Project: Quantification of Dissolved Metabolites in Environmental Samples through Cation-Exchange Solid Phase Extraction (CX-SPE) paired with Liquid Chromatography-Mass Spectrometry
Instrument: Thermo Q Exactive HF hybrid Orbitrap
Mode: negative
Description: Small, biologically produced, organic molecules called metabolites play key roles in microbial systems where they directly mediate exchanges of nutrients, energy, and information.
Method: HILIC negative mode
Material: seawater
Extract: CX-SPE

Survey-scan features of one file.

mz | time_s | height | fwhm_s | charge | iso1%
182.991 | 109 | 5.2e4 | 5 | - | -
88.003 | 109 | 4.3e4 | 23 | - | -
275.093 | 109 | 4.1e4 | 7 | - | -
218.105 | 110 | 5.8e4 | 11 | - | -
110.939 | 110 | 4.1e4 | 12 | - | -
139.039 | 110 | 4.1e4 | 13 | - | -
222.078 | 110 | 3.7e4 | 9 | - | -
158.046 | 111 | 1.4e5 | 11 | - | -
155.035 | 111 | 1.3e5 | 17 | - | -
122.071 | 111 | 1.1e5 | 13 | - | -
61.027 | 111 | 9.8e4 | 8 | - | -
158.072 | 111 | 9.8e4 | 15 | - | -
95.060 | 111 | 7.9e4 | 11 | - | -
150.030 | 111 | 7.4e4 | 15 | - | -
251.105 | 111 | 7.4e4 | 8 | - | -
172.070 | 111 | 7.3e4 | 7 | - | -
255.100 | 111 | 7.2e4 | 7 | - | -
148.040 | 111 | 5.8e4 | 9 | - | -
185.027 | 112 | 2.3e5 | 7 | - | -
170.028 | 112 | 1.8e5 | 11 | - | -
227.002 | 112 | 1.2e5 | 10 | - | -
151.076 | 112 | 6.6e4 | 16 | - | -
239.113 | 112 | 6.5e4 | 186 | - | -
207.012 | 112 | 6.4e4 | 4 | - | -
312.012 | 112 | 6.1e4 | 12 | - | -
113.096 | 112 | 4.7e4 | 4 | - | -
180.103 | 112 | 4.6e4 | 9 | - | -
269.104 | 112 | 4.5e4 | 29 | - | -
111.008 | 112 | 4.4e4 | 56 | - | -
185.064 | 113 | 1.9e5 | 6 | - | -
162.959 | 113 | 6.0e4 | 13 | - | -
137.071 | 113 | 5.7e4 | 17 | - | -
117.928 | 113 | 5.3e4 | 28 | - | -
112.985 | 114 | 2.8e5 | 6 | - | -
165.030 | 114 | 1.5e5 | 7 | - | -
68.995 | 114 | 5.6e4 | 5 | - | -
231.124 | 114 | 4.8e4 | 4 | - | -
187.134 | 114 | 1.7e5 | 9 | - | -
141.091 | 114 | 1.6e5 | 11 | - | -
191.071 | 114 | 1.2e5 | 8 | - | -
228.161 | 114 | 1.1e5 | 6 | - | -
188.939 | 114 | 5.9e4 | 22 | - | -
188.035 | 114 | 5.8e4 | 5 | - | -
205.050 | 114 | 5.7e4 | 8 | - | -
122.024 | 114 | 5.4e4 | 12 | - | -
300.171 | 114 | 5.3e4 | 8 | - | -
146.055 | 114 | 4.9e4 | 10 | - | -
139.021 | 115 | 1.6e5 | 6 | - | -
243.034 | 115 | 1.6e5 | 7 | - | -
184.991 | 115 | 1.4e5 | 6 | - | -
200.986 | 115 | 1.3e5 | 8 | - | -
196.064 | 115 | 9.5e4 | 23 | - | -
212.131 | 115 | 8.2e4 | 10 | - | -
183.012 | 115 | 7.9e4 | 9 | - | -
184.007 | 116 | 2.5e5 | 7 | - | -
155.071 | 116 | 1.6e5 | 7 | - | -
166.957 | 116 | 5.8e4 | 21 | - | -
150.055 | 116 | 3.9e4 | 6 | - | -
111.044 | 117 | 1.6e5 | 9 | - | -
120.045 | 117 | 1.2e5 | 7 | - | -
296.143 | 117 | 9.7e4 | 11 | - | -
193.050 | 117 | 9.4e4 | 9 | - | -
237.077 | 118 | 1.6e5 | 8 | - | -
167.053 | 118 | 1.3e5 | 7 | - | -
283.985 | 118 | 7.7e4 | 7 | - | -
108.044 | 118 | 5.8e4 | 6 | - | -
339.905 | 118 | 5.4e4 | 16 | - | -
388.051 | 118 | 4.8e4 | 5 | - | -
83.043 | 118 | 4.1e4 | 17 | - | -
410.096 | 119 | 2.0e5 | 6 | - | -
155.988 | 119 | 2.0e5 | 6 | - | -
220.989 | 119 | 2.0e5 | 7 | - | -
457.076 | 119 | 8.0e4 | 4 | - | -
157.012 | 119 | 7.7e4 | 32 | - | -
337.331 | 119 | 7.6e4 | 35 | - | -
199.737 | 119 | 7.4e4 | 5 | - | -
306.075 | 119 | 6.2e4 | 6 | - | -
260.982 | 119 | 6.2e4 | 7 | - | -
61.005 | 119 | 5.7e4 | 8 | - | -
125.071 | 119 | 4.7e4 | 15 | - | -
140.985 | 119 | 4.0e4 | 12 | - | -
79.956 | 120 | 2.4e5 | 77 | - | -
421.004 | 120 | 1.0e5 | 5 | - | -
372.973 | 120 | 9.5e4 | 7 | - | -
306.086 | 120 | 8.5e4 | 7 | - | -
227.188 | 120 | 7.5e4 | 9 | - | -
169.834 | 121 | 8.0e4 | 12 | - | -
165.019 | 121 | 7.8e4 | 8 | - | -
61.027 | 121 | 7.7e4 | 21 | - | -
189.113 | 121 | 6.7e4 | 5 | - | -
125.024 | 121 | 5.7e4 | 11 | - | -
171.831 | 121 | 5.3e4 | 7 | - | -
179.034 | 121 | 5.0e4 | 10 | - | -
166.094 | 121 | 3.6e4 | 10 | - | -
258.045 | 122 | 9.2e4 | 6 | - | -
153.006 | 122 | 9.2e4 | 6 | - | -
134.024 | 122 | 7.8e4 | 6 | - | -
167.836 | 122 | 7.2e4 | 12 | - | -
150.049 | 122 | 6.6e4 | 8 | - | -
97.028 | 123 | 5.2e4 | 28 | - | -
